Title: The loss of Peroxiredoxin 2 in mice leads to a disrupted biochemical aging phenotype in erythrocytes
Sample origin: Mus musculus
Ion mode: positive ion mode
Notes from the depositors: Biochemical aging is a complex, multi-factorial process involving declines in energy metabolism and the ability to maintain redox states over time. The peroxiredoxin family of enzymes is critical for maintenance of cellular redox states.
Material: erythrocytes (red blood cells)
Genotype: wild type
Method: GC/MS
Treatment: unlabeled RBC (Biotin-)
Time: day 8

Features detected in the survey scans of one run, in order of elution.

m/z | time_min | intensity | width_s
131.9 | 8.80 | 6.5e4 | 1
143.1 | 8.80 | 8.1e4 | 1
245.0 | 8.83 | 2.4e5 | 1
218.1 | 8.83 | 2.3e5 | 1
71.7 | 8.83 | 1.2e5 | 1
348.1 | 8.83 | 1.2e5 | 2
258.2 | 8.83 | 9.3e4 | 1
228.3 | 8.83 | 9.3e4 | 1
157.2 | 8.83 | 7.9e4 | 1
244.6 | 8.83 | 2.6e5 | 2
84.1 | 8.83 | 2.6e5 | 1
230.3 | 8.83 | 2.5e5 | 1
100.0 | 8.83 | 2.2e5 | 1
129.1 | 8.83 | 2.0e5 | 1
133.1 | 8.83 | 1.7e5 | 1
56.1 | 8.83 | 1.6e5 | 1
130.1 | 8.83 | 1.2e5 | 1
158.2 | 8.83 | 1.1e5 | 1
59.0 | 8.83 | 1.1e5 | 1
140.1 | 8.83 | 1.1e5 | 1
131.0 | 8.83 | 1.0e5 | 1
55.2 | 8.83 | 1.0e5 | 1
348.4 | 8.83 | 9.9e4 | 2
86.1 | 8.83 | 9.8e4 | 2
320.2 | 8.83 | 9.5e4 | 1
363.2 | 8.83 | 8.9e4 | 1
114.0 | 8.83 | 7.2e4 | 2
85.1 | 8.83 | 6.4e4 | 1
146.1 | 8.83 | 1.2e5 | 2
221.3 | 8.83 | 1.0e5 | 2
204.4 | 8.83 | 6.4e4 | 2
57.0 | 8.83 | 6.3e4 | 1
274.1 | 8.83 | 6.3e4 | 1
72.1 | 8.84 | 1.5e5 | 1
208.1 | 8.84 | 1.3e5 | 4
281.1 | 8.84 | 9.6e4 | 3
96.2 | 8.85 | 7.2e4 | 4
188.3 | 8.88 | 1.1e5 | 2
216.1 | 8.88 | 6.9e4 | 1
188.1 | 8.88 | 1.3e5 | 2
193.1 | 8.89 | 7.7e4 | 1
209.2 | 8.89 | 8.2e4 | 3
72.6 | 8.90 | 2.1e5 | 1
206.5 | 8.90 | 1.5e5 | 4
218.2 | 8.90 | 9.5e4 | 1
192.2 | 8.90 | 8.1e4 | 1
174.3 | 8.91 | 6.4e4 | 1
221.3 | 8.91 | 8.9e4 | 2
355.1 | 8.92 | 8.8e4 | 2
283.2 | 8.92 | 7.3e4 | 1
74.1 | 8.92 | 7.2e4 | 4
209.0 | 8.92 | 6.2e4 | 2
72.1 | 8.92 | 9.7e4 | 3
220.7 | 8.93 | 6.1e4 | 2
191.1 | 8.93 | 7.2e4 | 2
132.9 | 8.98 | 9.3e4 | 1
206.2 | 9.01 | 9.3e4 | 1
146.1 | 9.01 | 6.7e4 | 1
117.1 | 9.08 | 6.7e4 | 1
133.1 | 9.09 | 1.0e5 | 3
209.1 | 9.09 | 9.4e4 | 2
191.1 | 9.09 | 8.7e4 | 3
281.2 | 9.10 | 9.6e4 | 2
72.1 | 9.11 | 1.0e5 | 3
208.4 | 9.12 | 8.8e4 | 1
72.6 | 9.13 | 1.3e5 | 1
68.7 | 9.13 | 6.8e4 | 3
96.1 | 9.14 | 6.7e4 | 2
148.1 | 9.15 | 9.9e4 | 3
86.1 | 9.15 | 9.3e4 | 1
142.3 | 9.15 | 6.8e4 | 2
116.2 | 9.16 | 1.5e5 | 1
72.3 | 9.16 | 1.4e5 | 2
133.1 | 9.16 | 8.4e4 | 4
132.2 | 9.16 | 7.4e4 | 2
188.2 | 9.16 | 6.3e4 | 2
231.1 | 9.17 | 7.8e4 | 2
146.4 | 9.17 | 1.5e5 | 2
66.1 | 9.18 | 6.9e4 | 2
146.7 | 9.21 | 1.5e5 | 2
341.3 | 9.22 | 1.4e5 | 1
205.0 | 9.24 | 6.8e4 | 3
193.2 | 9.24 | 6.9e4 | 2
146.3 | 9.24 | 6.3e4 | 1
281.1 | 9.25 | 9.6e4 | 3
206.4 | 9.25 | 6.6e4 | 3
190.7 | 9.27 | 6.9e4 | 2
205.9 | 9.29 | 6.3e4 | 3
86.2 | 9.29 | 9.6e4 | 2
70.2 | 9.30 | 7.5e4 | 2
97.0 | 9.30 | 6.7e4 | 2
133.1 | 9.30 | 2.9e5 | 1
105.1 | 9.30 | 2.4e5 | 1
55.1 | 9.30 | 2.1e5 | 1
71.2 | 9.30 | 2.0e5 | 1
104.1 | 9.30 | 1.8e5 | 1
77.1 | 9.30 | 1.7e5 | 2
89.3 | 9.30 | 1.7e5 | 1
78.0 | 9.30 | 1.6e5 | 1
106.2 | 9.30 | 1.2e5 | 1
56.1 | 9.30 | 1.1e5 | 1
79.1 | 9.30 | 1.1e5 | 2
69.0 | 9.30 | 1.1e5 | 2
217.4 | 9.30 | 1.1e5 | 1
117.1 | 9.30 | 1.0e5 | 1
148.0 | 9.30 | 9.8e4 | 1
102.8 | 9.30 | 9.3e4 | 1
51.2 | 9.30 | 7.5e4 | 1
120.1 | 9.30 | 6.8e4 | 2
85.2 | 9.30 | 6.2e4 | 2
90.1 | 9.30 | 2.3e5 | 2
57.1 | 9.30 | 1.6e5 | 1
119.1 | 9.30 | 1.6e5 | 2
65.1 | 9.30 | 1.4e5 | 2
219.0 | 9.30 | 7.5e4 | 2
115.1 | 9.30 | 6.5e4 | 2
281.1 | 9.34 | 9.4e4 | 1
72.1 | 9.35 | 1.2e5 | 4
206.0 | 9.35 | 7.5e4 | 1
160.9 | 9.35 | 7.0e4 | 2
261.3 | 9.35 | 2.9e5 | 1
165.2 | 9.35 | 2.3e5 | 1
205.2 | 9.35 | 1.6e5 | 2
145.1 | 9.35 | 1.6e5 | 1
206.5 | 9.35 | 1.5e5 | 3
203.2 | 9.35 | 1.4e5 | 1
130.1 | 9.35 | 7.8e4 | 1
274.6 | 9.35 | 7.2e4 | 2
188.7 | 9.35 | 7.1e4 | 2
219.4 | 9.35 | 7.1e4 | 2
144.2 | 9.35 | 6.9e4 | 2
220.1 | 9.35 | 6.6e4 | 2
290.6 | 9.35 | 6.6e4 | 1
193.2 | 9.35 | 6.2e4 | 2
220.6 | 9.36 | 2.6e5 | 1
105.0 | 9.36 | 1.6e5 | 1
77.1 | 9.36 | 1.4e5 | 2
55.1 | 9.36 | 1.4e5 | 2
129.1 | 9.36 | 1.1e5 | 1
179.1 | 9.36 | 9.9e4 | 1
119.0 | 9.36 | 9.5e4 | 1
56.2 | 9.36 | 9.4e4 | 1
91.2 | 9.36 | 7.6e4 | 1
275.4 | 9.36 | 7.6e4 | 2
132.8 | 9.36 | 7.1e4 | 2
177.0 | 9.36 | 6.8e4 | 2
189.2 | 9.36 | 1.2e5 | 2
115.2 | 9.36 | 9.2e4 | 2
71.7 | 9.36 | 9.2e4 | 1
131.1 | 9.36 | 7.1e4 | 2
191.1 | 9.37 | 7.7e4 | 2
148.2 | 9.37 | 8.0e4 | 4
148.9 | 9.39 | 6.3e4 | 2
69.3 | 9.40 | 6.2e4 | 2
156.3 | 9.42 | 6.8e4 | 2
84.2 | 9.42 | 1.3e5 | 1
86.1 | 9.43 | 1.0e5 | 2
206.4 | 9.43 | 8.1e4 | 2
281.1 | 9.44 | 9.5e4 | 2
209.1 | 9.44 | 7.5e4 | 10
96.1 | 9.46 | 7.7e4 | 2
260.3 | 9.47 | 2.8e5 | 1
129.2 | 9.47 | 9.3e4 | 1
133.1 | 9.47 | 6.9e4 | 2
128.1 | 9.47 | 7.7e4 | 2
56.1 | 9.50 | 6.8e4 | 2
72.6 | 9.50 | 2.4e5 | 3
86.0 | 9.50 | 1.1e5 | 2
86.2 | 9.51 | 1.3e5 | 1
146.7 | 9.51 | 1.7e5 | 1
128.8 | 9.52 | 6.3e4 | 2
69.0 | 9.56 | 7.4e4 | 4
215.5 | 9.56 | 1.2e5 | 2
304.2 | 9.56 | 7.4e4 | 2
211.0 | 9.57 | 2.4e5 | 1
125.7 | 9.57 | 2.0e5 | 2
139.2 | 9.57 | 1.8e5 | 1
206.4 | 9.57 | 1.2e5 | 3
132.1 | 9.57 | 1.1e5 | 1
301.2 | 9.57 | 1.1e5 | 2
190.2 | 9.57 | 8.7e4 | 2
115.1 | 9.57 | 8.3e4 | 1
114.0 | 9.57 | 7.7e4 | 1
140.3 | 9.57 | 7.2e4 | 1
346.2 | 9.57 | 6.4e4 | 1
133.1 | 9.57 | 2.8e5 | 1
127.5 | 9.57 | 2.4e5 | 1
188.2 | 9.57 | 2.4e5 | 1
146.1 | 9.57 | 2.3e5 | 1
318.3 | 9.57 | 1.8e5 | 1
217.2 | 9.57 | 1.7e5 | 1
131.1 | 9.57 | 1.6e5 | 1
200.2 | 9.57 | 1.4e5 | 1
344.4 | 9.57 | 1.4e5 | 2
319.1 | 9.57 | 1.2e5 | 1
100.1 | 9.57 | 1.2e5 | 1
112.2 | 9.57 | 1.2e5 | 1
129.1 | 9.57 | 1.2e5 | 1
218.2 | 9.57 | 1.2e5 | 1
130.3 | 9.57 | 1.2e5 | 1
113.1 | 9.57 | 1.1e5 | 1
71.1 | 9.57 | 1.1e5 | 1
138.7 | 9.57 | 1.0e5 | 1
154.3 | 9.57 | 9.4e4 | 2
201.4 | 9.57 | 9.1e4 | 1
145.0 | 9.57 | 9.0e4 | 2
189.1 | 9.57 | 8.9e4 | 2
329.1 | 9.57 | 8.5e4 | 1
214.3 | 9.57 | 7.8e4 | 1
345.3 | 9.57 | 7.7e4 | 1
224.2 | 9.57 | 7.0e4 | 2
221.0 | 9.57 | 6.5e4 | 1
302.3 | 9.57 | 6.4e4 | 1
202.2 | 9.57 | 1.6e5 | 2
59.2 | 9.57 | 8.8e4 | 2
96.1 | 9.59 | 6.6e4 | 4
191.2 | 9.59 | 6.4e4 | 4
209.1 | 9.60 | 1.1e5 | 1
129.0 | 9.64 | 2.9e5 | 1
217.2 | 9.64 | 2.2e5 | 1
74.1 | 9.64 | 1.2e5 | 2
133.1 | 9.64 | 1.1e5 | 3
218.2 | 9.64 | 1.1e5 | 1
146.1 | 9.64 | 8.8e4 | 2
132.7 | 9.64 | 7.0e4 | 2
59.0 | 9.64 | 6.4e4 | 2
75.0 | 9.64 | 2.7e5 | 2
72.3 | 9.64 | 1.9e5 | 1
191.2 | 9.64 | 9.3e4 | 2
103.2 | 9.64 | 8.0e4 | 2
101.1 | 9.64 | 7.2e4 | 1
155.2 | 9.64 | 6.3e4 | 2
209.2 | 9.67 | 8.8e4 | 1
206.3 | 9.67 | 8.7e4 | 3
149.0 | 9.69 | 7.3e4 | 2
134.1 | 9.72 | 1.4e5 | 1
257.0 | 9.72 | 1.0e5 | 2
96.2 | 9.72 | 9.7e4 | 1
267.7 | 9.72 | 9.3e4 | 1
141.5 | 9.72 | 8.3e4 | 1
199.3 | 9.72 | 6.9e4 | 2
94.1 | 9.72 | 6.2e4 | 1
83.2 | 9.72 | 3.0e5 | 1
67.1 | 9.72 | 2.9e5 | 1
71.2 | 9.72 | 2.8e5 | 2
143.1 | 9.72 | 2.8e5 | 1
81.1 | 9.72 | 2.8e5 | 1
185.2 | 9.72 | 2.7e5 | 1
243.2 | 9.72 | 2.6e5 | 1
269.3 | 9.72 | 2.4e5 | 1
70.2 | 9.72 | 2.2e5 | 1
59.1 | 9.72 | 2.1e5 | 1
58.1 | 9.72 | 2.0e5 | 1
68.2 | 9.72 | 2.0e5 | 1
84.2 | 9.72 | 1.9e5 | 1
171.2 | 9.72 | 1.9e5 | 1
98.1 | 9.72 | 1.7e5 | 1
286.3 | 9.72 | 1.7e5 | 1
187.2 | 9.72 | 1.5e5 | 1
159.1 | 9.72 | 1.5e5 | 1
54.1 | 9.72 | 1.4e5 | 1
96.0 | 9.72 | 1.4e5 | 2
85.1 | 9.72 | 1.4e5 | 1
89.0 | 9.72 | 1.3e5 | 1
105.1 | 9.72 | 1.3e5 | 1
111.1 | 9.72 | 1.3e5 | 2
99.2 | 9.72 | 1.2e5 | 1
86.2 | 9.72 | 1.2e5 | 2
93.1 | 9.72 | 1.1e5 | 1
268.3 | 9.72 | 1.0e5 | 2
200.2 | 9.72 | 1.0e5 | 2
265.8 | 9.72 | 9.7e4 | 1
142.3 | 9.72 | 9.1e4 | 2
257.3 | 9.72 | 8.6e4 | 2
267.1 | 9.72 | 8.3e4 | 2
79.2 | 9.72 | 8.2e4 | 1
282.2 | 9.72 | 8.1e4 | 1
60.1 | 9.72 | 8.0e4 | 2
82.2 | 9.72 | 8.0e4 | 1
112.1 | 9.72 | 7.8e4 | 1
251.2 | 9.72 | 7.7e4 | 1
135.2 | 9.72 | 7.2e4 | 1
188.2 | 9.72 | 6.9e4 | 1
91.0 | 9.72 | 6.8e4 | 2
160.1 | 9.72 | 6.4e4 | 1
125.1 | 9.72 | 6.3e4 | 1
144.3 | 9.73 | 2.7e5 | 1
115.0 | 9.73 | 1.6e5 | 1
53.1 | 9.73 | 1.3e5 | 1
148.1 | 9.74 | 9.5e4 | 2
445.2 | 9.74 | 9.1e4 | 1
355.2 | 9.74 | 6.9e4 | 2
328.1 | 9.74 | 6.9e4 | 2
298.2 | 9.75 | 2.2e5 | 1
103.1 | 9.75 | 1.6e5 | 2
211.1 | 9.75 | 1.5e5 | 1
281.2 | 9.75 | 1.1e5 | 3
256.0 | 9.75 | 1.0e5 | 1
101.2 | 9.75 | 9.8e4 | 1
341.2 | 9.75 | 9.7e4 | 1
387.2 | 9.75 | 9.1e4 | 1
241.2 | 9.75 | 8.7e4 | 1
218.4 | 9.75 | 8.2e4 | 1
283.2 | 9.75 | 7.2e4 | 1
285.3 | 9.75 | 7.1e4 | 2
370.3 | 9.75 | 6.5e4 | 1
315.1 | 9.75 | 1.9e5 | 1
205.8 | 9.75 | 8.1e4 | 2
356.3 | 9.75 | 7.9e4 | 1
221.2 | 9.76 | 7.3e4 | 2
96.0 | 9.77 | 1.1e5 | 1
146.3 | 9.78 | 9.7e4 | 2
58.3 | 9.79 | 6.8e4 | 1
218.1 | 9.79 | 1.3e5 | 1
219.3 | 9.79 | 8.3e4 | 1
216.1 | 9.79 | 7.0e4 | 2
72.3 | 9.81 | 1.5e5 | 2
315.4 | 9.81 | 6.9e4 | 2
206.3 | 9.82 | 1.0e5 | 3
221.1 | 9.82 | 7.6e4 | 2
268.0 | 9.83 | 9.5e4 | 1
269.2 | 9.83 | 1.3e5 | 2
191.1 | 9.83 | 1.1e5 | 3
251.8 | 9.83 | 8.1e4 | 2
332.1 | 9.84 | 1.3e5 | 1
158.1 | 9.84 | 7.9e4 | 2
346.0 | 9.84 | 1.4e5 | 1
154.3 | 9.84 | 1.3e5 | 2
56.1 | 9.84 | 8.0e4 | 2
91.1 | 9.84 | 6.9e4 | 1
267.2 | 9.84 | 6.8e4 | 3
195.2 | 9.84 | 6.1e4 | 2
203.2 | 9.84 | 1.3e5 | 1
131.1 | 9.84 | 1.2e5 | 2
129.1 | 9.84 | 1.1e5 | 1
133.1 | 9.84 | 1.1e5 | 3
153.4 | 9.84 | 7.3e4 | 2
115.1 | 9.84 | 7.2e4 | 1
346.6 | 9.84 | 7.1e4 | 1
246.3 | 9.84 | 6.5e4 | 1
132.2 | 9.84 | 6.2e4 | 1
157.2 | 9.85 | 2.4e5 | 1
74.1 | 9.85 | 2.2e5 | 1
245.2 | 9.85 | 1.8e5 | 2
129.3 | 9.85 | 1.2e5 | 2
86.2 | 9.85 | 8.5e4 | 1
218.2 | 9.85 | 8.3e4 | 1
217.2 | 9.85 | 8.0e4 | 2
125.9 | 9.85 | 6.8e4 | 1
58.1 | 9.85 | 6.3e4 | 1
116.0 | 9.85 | 6.2e4 | 3
315.1 | 9.85 | 2.0e5 | 3
128.1 | 9.85 | 1.4e5 | 1
59.1 | 9.85 | 9.3e4 | 2
146.0 | 9.85 | 9.0e4 | 2
145.3 | 9.85 | 8.7e4 | 2
387.2 | 9.85 | 8.4e4 | 1
299.2 | 9.86 | 2.7e5 | 2
281.2 | 9.86 | 1.2e5 | 4
369.1 | 9.86 | 6.2e4 | 2
211.1 | 9.86 | 8.8e4 | 1
315.3 | 9.88 | 1.4e5 | 1
316.1 | 9.88 | 7.3e4 | 3
172.3 | 9.90 | 6.8e4 | 1
298.7 | 9.90 | 1.4e5 | 1
174.3 | 9.90 | 1.1e5 | 1
188.3 | 9.90 | 7.2e4 | 1
221.1 | 9.92 | 1.3e5 | 2
149.1 | 9.94 | 8.7e4 | 1
280.8 | 9.95 | 7.6e4 | 1
208.0 | 9.97 | 1.1e5 | 1
206.5 | 9.97 | 1.1e5 | 1
146.5 | 9.98 | 9.5e4 | 3
312.2 | 9.98 | 7.6e4 | 1
313.2 | 9.98 | 6.3e4 | 2
281.2 | 10.01 | 1.2e5 | 5
146.2 | 10.03 | 2.8e5 | 2
303.2 | 10.03 | 1.9e5 | 1
115.0 | 10.03 | 1.9e5 | 1
143.1 | 10.03 | 1.7e5 | 1
298.2 | 10.03 | 1.4e5 | 1
459.3 | 10.03 | 1.3e5 | 1
341.3 | 10.03 | 1.2e5 | 1
55.1 | 10.03 | 1.2e5 | 1
297.1 | 10.03 | 1.1e5 | 1
195.2 | 10.03 | 1.1e5 | 1
355.6 | 10.03 | 1.0e5 | 1
61.0 | 10.03 | 1.0e5 | 1
119.0 | 10.03 | 9.6e4 | 1
69.0 | 10.03 | 9.3e4 | 3
460.2 | 10.03 | 8.6e4 | 1
135.1 | 10.03 | 8.6e4 | 1
202.2 | 10.03 | 8.4e4 | 2
163.9 | 10.03 | 7.7e4 | 2
155.0 | 10.03 | 7.5e4 | 1
144.1 | 10.03 | 6.5e4 | 3
190.4 | 10.03 | 6.2e4 | 3
145.7 | 10.04 | 3.1e5 | 1
215.6 | 10.04 | 3.0e5 | 2
191.1 | 10.04 | 2.7e5 | 1
